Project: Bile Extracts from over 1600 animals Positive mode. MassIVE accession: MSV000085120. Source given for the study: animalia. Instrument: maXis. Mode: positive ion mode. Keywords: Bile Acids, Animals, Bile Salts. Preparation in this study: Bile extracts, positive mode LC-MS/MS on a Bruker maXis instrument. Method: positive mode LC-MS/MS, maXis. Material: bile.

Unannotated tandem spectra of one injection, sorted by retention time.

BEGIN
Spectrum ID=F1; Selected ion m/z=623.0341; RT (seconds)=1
mass | height (%)
287.9513 | 6
289.9390 | 5
290.9251 | 5
291.9347 | 6
309.9546 | 4
329.9515 | 5
331.9514 | 12
351.9597 | 10
352.9536 | 4
353.9571 | 5
373.9567 | 4
393.9711 | 20
395.9561 | 3
413.9766 | 16
414.9637 | 3
415.9754 | 15
455.9881 | 18
457.9869 | 8
475.9932 | 20
477.9133 | 4
477.9886 | 38
478.9791 | 5
539.8727 | 4
540.0067 | 100
541.0123 | 11
558.0189 | 34
559.0215 | 6
623.0331 | 81
END

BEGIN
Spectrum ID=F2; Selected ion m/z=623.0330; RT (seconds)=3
mass | height (%)
125.9917 | 4
204.9732 | 4
274.9303 | 5
287.9492 | 6
289.9453 | 9
290.9315 | 5
309.9511 | 4
311.9473 | 4
329.9549 | 4
331.9512 | 10
333.9509 | 5
351.9613 | 7
353.9543 | 6
373.9629 | 5
393.9680 | 27
395.9692 | 6
413.9768 | 15
415.9734 | 14
455.9886 | 21
457.9855 | 8
475.9900 | 22
477.9865 | 35
478.9928 | 6
540.0073 | 94
541.0120 | 9
558.0168 | 32
559.0193 | 4
623.0345 | 100
END

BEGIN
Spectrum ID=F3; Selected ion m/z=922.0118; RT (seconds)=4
mass | height (%)
369.9455 | 5
922.0217 | 100
END

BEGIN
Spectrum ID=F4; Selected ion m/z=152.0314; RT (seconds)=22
mass | height (%)
95.0571 | 5
106.0313 | 3
107.0500 | 8
107.0623 | 7
108.0171 | 5
108.0435 | 3
109.0751 | 5
109.9870 | 5
110.0350 | 100
111.0327 | 7
126.0328 | 3
127.0478 | 4
128.0433 | 7
133.0551 | 6
134.9914 | 4
135.0293 | 10
135.0895 | 5
136.0106 | 27
150.0693 | 6
END

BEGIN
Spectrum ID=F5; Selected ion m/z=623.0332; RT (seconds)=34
mass | height (%)
269.9325 | 5
287.9502 | 11
289.9499 | 9
291.9364 | 6
292.9188 | 5
309.9550 | 7
329.9605 | 8
331.9528 | 16
332.9485 | 5
351.9549 | 8
352.9470 | 6
391.9816 | 5
393.9720 | 23
395.9661 | 5
413.9785 | 9
415.9718 | 17
455.9862 | 27
457.9837 | 10
475.9875 | 22
476.9983 | 6
477.9837 | 41
478.9871 | 7
495.9895 | 5
540.0081 | 100
541.0148 | 18
558.0082 | 34
559.0269 | 6
623.0342 | 82
END

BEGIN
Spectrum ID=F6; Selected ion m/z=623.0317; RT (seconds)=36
mass | height (%)
125.9851 | 5
204.9713 | 9
285.9563 | 5
287.9520 | 6
289.9429 | 11
290.9295 | 7
329.9473 | 6
331.9520 | 18
334.9394 | 5
351.9579 | 13
353.9608 | 7
393.9689 | 23
395.9730 | 7
411.9806 | 6
413.9770 | 19
415.9728 | 22
455.9139 | 5
455.9894 | 36
457.9779 | 7
475.9933 | 31
477.9868 | 41
478.9958 | 9
539.8906 | 7
540.0002 | 86
541.0090 | 20
558.0168 | 38
559.0118 | 7
623.0328 | 100
END

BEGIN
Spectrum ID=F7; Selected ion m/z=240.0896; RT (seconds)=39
mass | height (%)
107.0455 | 5
108.0076 | 13
109.0750 | 7
110.0763 | 6
112.0842 | 5
114.0632 | 12
117.0570 | 6
118.0598 | 8
126.0645 | 6
128.0730 | 6
130.0522 | 9
132.0764 | 10
136.0895 | 7
146.0960 | 10
149.0722 | 5
152.0380 | 100
152.0874 | 8
153.0387 | 13
154.0377 | 11
154.0615 | 6
166.0923 | 6
175.0144 | 5
178.0785 | 6
179.1162 | 10
180.0717 | 12
185.0518 | 10
192.1017 | 7
196.0938 | 9
END

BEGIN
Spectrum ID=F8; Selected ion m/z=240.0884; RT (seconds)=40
mass | height (%)
105.0685 | 7
107.0466 | 7
108.0140 | 11
122.0688 | 6
126.1012 | 8
127.0513 | 8
130.0638 | 15
132.0772 | 11
134.0268 | 12
134.0660 | 6
138.0541 | 6
141.1059 | 6
146.0944 | 13
150.1016 | 11
151.1243 | 9
152.0363 | 100
153.0458 | 13
154.0649 | 8
155.0371 | 7
168.1000 | 9
180.0881 | 10
181.0976 | 7
182.0878 | 6
183.0378 | 6
192.0969 | 17
196.0918 | 9
199.0722 | 8
211.0676 | 7
END

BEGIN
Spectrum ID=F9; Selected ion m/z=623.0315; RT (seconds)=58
mass | height (%)
204.9734 | 6
269.9412 | 5
289.9427 | 11
290.9336 | 4
291.9454 | 5
311.9486 | 5
329.9582 | 6
331.9518 | 17
333.9538 | 5
351.9586 | 11
352.9420 | 5
371.9686 | 6
373.9637 | 6
393.9675 | 23
395.9648 | 7
411.9765 | 5
413.9731 | 20
415.9703 | 15
455.9880 | 17
457.9918 | 7
475.9938 | 28
477.9903 | 50
478.9871 | 6
540.0051 | 100
541.0102 | 12
558.0157 | 39
559.0216 | 6
623.0334 | 93
END

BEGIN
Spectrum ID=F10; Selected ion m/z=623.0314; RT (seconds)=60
mass | height (%)
204.9741 | 4
248.9786 | 5
269.9334 | 6
274.9324 | 4
287.9475 | 5
289.9323 | 6
290.9237 | 7
291.9351 | 4
329.9580 | 8
331.9533 | 10
351.9551 | 12
353.9526 | 6
373.9640 | 5
393.9665 | 26
395.9629 | 8
413.9722 | 17
415.9755 | 17
455.9876 | 20
457.9812 | 8
475.9941 | 28
477.9899 | 44
478.9832 | 6
494.0049 | 4
540.0054 | 100
541.0058 | 13
558.0156 | 44
559.0195 | 6
623.0313 | 86
END

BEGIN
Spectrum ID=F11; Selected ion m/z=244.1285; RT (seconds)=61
mass | height (%)
99.0676 | 6
114.0659 | 100
115.0524 | 5
115.0696 | 12
119.0803 | 5
132.0790 | 7
140.0813 | 12
142.0226 | 5
150.0634 | 5
154.0642 | 6
155.1188 | 7
169.1312 | 5
171.0952 | 7
174.0999 | 7
180.1379 | 6
184.0654 | 9
184.0937 | 7
186.0662 | 8
186.0887 | 13
186.1200 | 5
197.0822 | 5
197.1114 | 9
200.0713 | 13
201.0896 | 9
201.1129 | 19
202.0894 | 11
214.1084 | 5
226.1323 | 6
END

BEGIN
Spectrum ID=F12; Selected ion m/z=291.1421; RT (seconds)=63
mass | height (%)
103.0558 | 11
114.0657 | 11
136.0668 | 10
164.0797 | 8
170.0917 | 8
172.1358 | 7
176.0826 | 12
177.0877 | 16
188.1116 | 7
199.1182 | 11
202.1156 | 8
211.1218 | 10
227.1139 | 15
230.1096 | 12
231.1154 | 35
233.1005 | 17
245.1072 | 7
246.0480 | 7
247.1181 | 8
259.0952 | 12
259.1235 | 8
261.0974 | 24
261.1267 | 7
273.1256 | 34
274.1254 | 12
275.1116 | 100
276.1196 | 34
291.1393 | 44
END

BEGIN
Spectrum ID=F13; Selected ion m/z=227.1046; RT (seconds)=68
mass | height (%)
95.0578 | 3
110.0696 | 10
134.0974 | 6
167.0434 | 11
185.0193 | 6
185.0553 | 100
186.0551 | 7
END

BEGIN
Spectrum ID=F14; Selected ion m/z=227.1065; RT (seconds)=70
mass | height (%)
110.0695 | 10
134.0940 | 3
167.0458 | 15
185.0547 | 100
186.0600 | 12
END

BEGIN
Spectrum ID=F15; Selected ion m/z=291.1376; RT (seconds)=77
mass | height (%)
136.0800 | 11
156.0775 | 14
172.1017 | 8
182.0774 | 12
185.1077 | 8
186.1112 | 17
187.0799 | 8
199.1250 | 18
200.1113 | 10
211.1185 | 11
214.1040 | 14
227.0873 | 14
227.1149 | 24
228.1140 | 9
229.1035 | 8
231.1093 | 9
233.0626 | 9
233.1022 | 10
245.1226 | 16
246.1105 | 10
247.1177 | 12
255.1081 | 9
261.1003 | 12
273.1214 | 100
275.0743 | 22
275.1114 | 70
276.1186 | 33
291.1416 | 41
END

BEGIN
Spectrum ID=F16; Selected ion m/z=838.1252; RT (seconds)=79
mass | height (%)
144.0790 | 24
145.0810 | 5
217.0959 | 25
218.0942 | 3
239.0900 | 4
539.9755 | 3
540.0149 | 4
622.0292 | 100
623.0342 | 15
624.0380 | 4
END

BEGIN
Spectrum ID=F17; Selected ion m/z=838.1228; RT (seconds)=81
mass | height (%)
144.0797 | 29
145.0841 | 4
217.0968 | 30
218.1018 | 6
622.0302 | 100
623.0336 | 15
624.0174 | 4
END

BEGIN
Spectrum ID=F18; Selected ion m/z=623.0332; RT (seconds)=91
mass | height (%)
247.9354 | 5
269.9364 | 4
274.9347 | 5
287.9476 | 4
289.9443 | 8
290.9285 | 6
291.9350 | 5
309.9511 | 6
329.9534 | 4
331.9537 | 16
333.9514 | 7
351.9589 | 13
353.9565 | 5
393.9717 | 24
411.9819 | 5
413.9732 | 15
415.9733 | 14
455.9839 | 22
457.9821 | 8
475.9944 | 24
477.9917 | 48
478.9775 | 6
539.8760 | 4
540.0071 | 100
541.0021 | 13
558.0176 | 30
559.0174 | 5
623.0314 | 87
END

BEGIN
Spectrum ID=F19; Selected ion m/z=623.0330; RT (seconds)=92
mass | height (%)
125.9904 | 6
245.9393 | 4
269.9367 | 5
287.9447 | 8
289.9398 | 10
290.9269 | 4
291.9415 | 5
329.9581 | 6
331.9525 | 13
351.9577 | 9
352.9425 | 4
353.9570 | 8
373.9643 | 6
393.9735 | 31
395.9655 | 7
413.9781 | 21
415.9721 | 16
416.9556 | 4
455.9844 | 22
457.9821 | 7
475.9961 | 29
477.9898 | 43
478.9765 | 8
540.0055 | 100
541.0069 | 12
558.0183 | 37
559.0172 | 6
623.0308 | 87
END

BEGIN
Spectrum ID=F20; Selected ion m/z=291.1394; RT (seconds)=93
mass | height (%)
130.0870 | 10
144.0936 | 8
174.0311 | 6
185.1020 | 8
186.0929 | 7
198.0877 | 8
199.1002 | 6
199.1264 | 7
200.1306 | 7
201.1123 | 5
213.0898 | 5
214.1127 | 8
227.1137 | 14
230.1151 | 10
231.0941 | 5
233.1031 | 10
244.0916 | 8
244.1192 | 6
245.1245 | 9
247.1151 | 11
248.1217 | 11
261.0935 | 10
273.1231 | 41
274.1167 | 9
275.0610 | 9
275.1158 | 100
276.1183 | 36
277.1275 | 7
END

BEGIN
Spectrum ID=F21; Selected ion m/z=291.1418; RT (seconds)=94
mass | height (%)
144.1009 | 15
186.1122 | 12
198.1026 | 8
199.1230 | 15
214.1098 | 16
227.0827 | 7
227.1187 | 32
228.1227 | 17
230.1202 | 21
233.1044 | 13
239.0781 | 8
245.1233 | 22
246.0890 | 7
246.1183 | 6
247.1207 | 18
255.1156 | 7
259.1199 | 12
261.0924 | 11
262.1026 | 10
273.0770 | 9
273.1223 | 41
274.1159 | 13
275.1144 | 100
276.0542 | 6
276.1181 | 61
277.1237 | 8
289.1273 | 7
291.1446 | 72
END

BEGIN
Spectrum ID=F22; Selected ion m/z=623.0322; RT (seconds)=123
mass | height (%)
125.9881 | 4
245.9364 | 4
269.9330 | 6
287.9500 | 5
289.9403 | 6
290.9209 | 5
291.9311 | 5
329.9565 | 4
331.9487 | 15
333.9545 | 4
351.9591 | 10
352.9424 | 4
353.9548 | 7
373.9615 | 6
393.9716 | 29
413.9734 | 16
415.9734 | 18
455.9871 | 20
457.9853 | 8
475.9880 | 23
477.9897 | 47
478.9837 | 5
539.9093 | 7
540.0058 | 100
541.0108 | 13
558.0151 | 30
559.0236 | 5
623.0324 | 78
END

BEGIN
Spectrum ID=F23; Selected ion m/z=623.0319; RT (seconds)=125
mass | height (%)
274.9336 | 4
287.9480 | 5
289.9445 | 6
290.9298 | 5
291.9424 | 5
329.9408 | 4
329.9568 | 5
331.9582 | 13
333.9475 | 5
351.9600 | 6
352.9392 | 4
353.9565 | 6
371.9707 | 5
373.9696 | 5
391.9722 | 5
393.9695 | 30
395.9645 | 5
413.9749 | 15
415.9722 | 13
455.9894 | 19
457.9843 | 8
475.9953 | 27
477.9906 | 45
478.9861 | 7
540.0087 | 100
541.0065 | 12
558.0162 | 36
623.0328 | 89
END

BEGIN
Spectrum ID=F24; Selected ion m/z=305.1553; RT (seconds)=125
mass | height (%)
97.0809 | 5
105.0326 | 13
123.0423 | 4
126.0394 | 6
126.0656 | 7
127.0702 | 6
140.0586 | 6
142.1784 | 6
145.1005 | 5
147.0723 | 5
154.0189 | 4
159.0792 | 4
163.0746 | 7
165.0553 | 8
168.0048 | 4
181.0305 | 6
190.1472 | 4
200.0225 | 5
201.1038 | 8
220.0962 | 18
221.1007 | 5
247.0454 | 6
258.0143 | 5
262.1147 | 7
288.9628 | 5
289.0938 | 21
290.1118 | 5
305.1549 | 100
END

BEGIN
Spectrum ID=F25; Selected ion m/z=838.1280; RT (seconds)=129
mass | height (%)
126.0690 | 3
144.0491 | 4
144.0791 | 30
145.0815 | 5
167.0530 | 4
188.0751 | 7
217.0573 | 4
217.0953 | 30
218.0961 | 8
219.0946 | 4
230.0256 | 4
239.0910 | 4
299.0597 | 4
301.0634 | 4
356.0725 | 6
357.0550 | 5
535.9717 | 6
539.9911 | 4
540.0278 | 4
552.0242 | 3
562.0345 | 4
621.8359 | 9
621.9015 | 6
621.9584 | 10
622.0261 | 100
623.0161 | 14
623.0500 | 19
709.5787 | 5
END

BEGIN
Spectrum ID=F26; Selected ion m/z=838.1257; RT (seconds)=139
mass | height (%)
144.0582 | 10
144.0811 | 23
145.0833 | 7
208.0581 | 3
217.0949 | 31
218.0974 | 7
298.0757 | 3
359.0288 | 4
360.0384 | 4
470.4712 | 3
540.0112 | 7
621.8288 | 7
621.8704 | 3
622.0306 | 100
622.9377 | 5
623.0349 | 16
END

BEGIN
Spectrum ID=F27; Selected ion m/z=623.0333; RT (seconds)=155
mass | height (%)
267.9470 | 4
287.9464 | 8
289.9382 | 9
290.9208 | 5
291.9360 | 5
309.9561 | 7
311.9447 | 4
329.9502 | 5
331.9539 | 15
332.9434 | 4
351.9633 | 7
352.9457 | 6
353.9533 | 5
393.9723 | 23
395.9693 | 6
413.9756 | 18
415.9712 | 16
416.9565 | 4
455.9904 | 19
457.9802 | 6
475.9946 | 20
477.9907 | 38
478.9887 | 4
540.0056 | 87
541.0092 | 17
558.0240 | 31
559.0304 | 5
623.0305 | 100
END

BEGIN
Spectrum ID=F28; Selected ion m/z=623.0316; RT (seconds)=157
mass | height (%)
204.9745 | 7
269.9319 | 6
287.9485 | 6
289.9423 | 5
290.9273 | 5
291.9407 | 6
329.9577 | 5
331.9557 | 15
333.9487 | 6
349.9557 | 5
351.9613 | 9
353.9501 | 6
373.9635 | 5
391.9681 | 6
393.9716 | 28
395.9630 | 8
413.9783 | 16
415.9750 | 18
455.9847 | 17
457.9888 | 8
475.9901 | 22
477.9888 | 40
478.9886 | 6
540.0056 | 100
541.0089 | 17
558.0186 | 29
559.0230 | 5
623.0322 | 91
END

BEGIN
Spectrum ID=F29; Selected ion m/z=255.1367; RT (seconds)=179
mass | height (%)
109.0382 | 6
110.0693 | 7
127.0491 | 17
140.0755 | 3
156.0759 | 5
166.0870 | 4
223.1060 | 11
240.1169 | 3
241.1188 | 100
242.1216 | 15
END

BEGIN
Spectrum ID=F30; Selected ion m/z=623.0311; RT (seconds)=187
mass | height (%)
204.9667 | 5
269.9386 | 6
274.9315 | 5
287.9486 | 6
289.9448 | 9
290.9251 | 6
291.9418 | 7
292.9256 | 4
331.9518 | 11
333.9519 | 5
349.9685 | 4
351.9611 | 9
373.9628 | 4
391.9755 | 8
393.9689 | 23
395.9718 | 7
413.9753 | 17
415.9704 | 13
455.9861 | 20
457.9805 | 8
475.9963 | 22
477.9879 | 38
478.9863 | 9
539.8580 | 5
540.0084 | 100
541.0037 | 13
558.0179 | 42
623.0315 | 92
END
